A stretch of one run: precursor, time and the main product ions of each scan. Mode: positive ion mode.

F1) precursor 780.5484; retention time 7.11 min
146.9806 <10>, 184.0715 <100>, 564.8654 <4>, 575.5099 <18>, 597.4993 <22>, 598.4884 <14>, 699.9691 <4>, 712.4565 <4>, 721.4854 <20>, 722.4729 <8>, 723.4803 <6>, 780.5526 <99>

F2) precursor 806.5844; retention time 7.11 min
146.9816 <100>, 184.0758 <55>, 190.8989 <21>, 306.8925 <21>, 308.8118 <40>, 393.0235 <22>, 505.3085 <27>, 623.4935 <25>, 625.5100 <52>, 626.5362 <28>, 645.4882 <22>, 747.4921 <51>, 748.5112 <56>, 749.5040 <99>, 750.4890 <55>, 750.5276 <54>, 751.4955 <23>, 804.5507 <31>

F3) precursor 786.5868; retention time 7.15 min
184.0725 <100>, 185.0749 <4>, 784.5812 <20>

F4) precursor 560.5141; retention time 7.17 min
80.9409 <22>, 87.9726 <28>, 118.9713 <24>, 179.0009 <21>, 206.8926 <22>, 222.8484 <27>, 253.1013 <21>, 272.9716 <26>, 275.1493 <24>, 296.8711 <23>, 310.9557 <22>, 311.1225 <25>, 385.0596 <22>, 385.7377 <21>, 498.9915 <35>, 528.4827 <23>, 558.5076 <24>, 560.5178 <100>

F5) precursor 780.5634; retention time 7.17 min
146.9805 <19>, 184.0730 <100>, 259.0582 <4>, 412.2198 <4>, 575.5058 <11>, 576.5144 <4>, 597.4966 <13>, 598.4844 <8>, 721.4852 <15>, 722.4823 <12>, 723.4893 <10>, 778.5037 <5>, 780.5543 <74>

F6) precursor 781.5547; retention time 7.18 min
146.9817 <16>, 184.0733 <100>, 185.0744 <9>, 560.4995 <5>, 575.5135 <4>, 597.4837 <14>, 598.4845 <5>, 600.4933 <4>, 721.4762 <21>, 722.4831 <5>, 781.5566 <39>

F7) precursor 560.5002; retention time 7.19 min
80.9475 <29>, 209.1402 <12>, 216.9156 <14>, 218.9203 <12>, 223.8864 <17>, 231.9353 <27>, 253.9184 <14>, 262.2536 <13>, 270.8673 <13>, 313.0710 <13>, 332.0118 <18>, 344.7722 <12>, 390.7659 <15>, 493.3418 <14>, 501.3931 <12>, 557.4873 <25>, 558.4902 <12>, 560.5078 <100>

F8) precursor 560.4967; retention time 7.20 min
123.1135 <12>, 158.9666 <11>, 199.0004 <7>, 208.9145 <7>, 225.8825 <6>, 226.9553 <9>, 230.9751 <7>, 239.0951 <8>, 310.3174 <8>, 335.1678 <7>, 339.1457 <8>, 341.3038 <7>, 390.8406 <8>, 404.8875 <7>, 520.0148 <7>, 557.2971 <7>, 557.4046 <9>, 560.5042 <100>

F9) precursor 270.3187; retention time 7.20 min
80.5645 <100>, 82.9438 <100>, 202.0879 <81>

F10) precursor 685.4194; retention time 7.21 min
117.0932 <92>, 135.0015 <87>, 190.8996 <95>, 216.9234 <85>, 267.0440 <90>, 300.8581 <82>, 400.9793 <80>, 410.8573 <77>, 429.0892 <77>, 490.9959 <85>, 522.4070 <85>, 560.5263 <97>, 562.4346 <85>, 562.9600 <77>, 643.3478 <90>, 657.1910 <85>, 683.4499 <75>, 683.5413 <100>

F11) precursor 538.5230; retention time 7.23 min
190.8993 <18>, 206.8929 <19>, 237.1676 <12>, 252.2684 <21>, 264.2659 <100>, 282.2777 <16>, 299.3069 <31>, 324.1064 <11>, 335.9672 <10>, 368.9904 <12>, 399.8074 <10>, 444.3969 <12>, 489.8047 <26>, 490.8046 <14>, 502.4875 <10>, 520.5119 <38>, 521.5161 <32>, 536.6083 <27>

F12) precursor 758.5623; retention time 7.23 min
184.0722 <100>, 185.0762 <9>, 758.5729 <37>

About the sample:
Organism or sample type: Homo sapiens
Mass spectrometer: maXis
Preparation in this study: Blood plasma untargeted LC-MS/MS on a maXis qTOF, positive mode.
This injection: material: blood plasma; treatment: probe drugs (omeprazole, dextromethorphan, caffeine, midazolam); clinical group: before antibiotics; time: 000 min after dosing; method: LC-MS/MS positive mode maXis
Data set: INN - Drug Metabolism Blood
MassIVE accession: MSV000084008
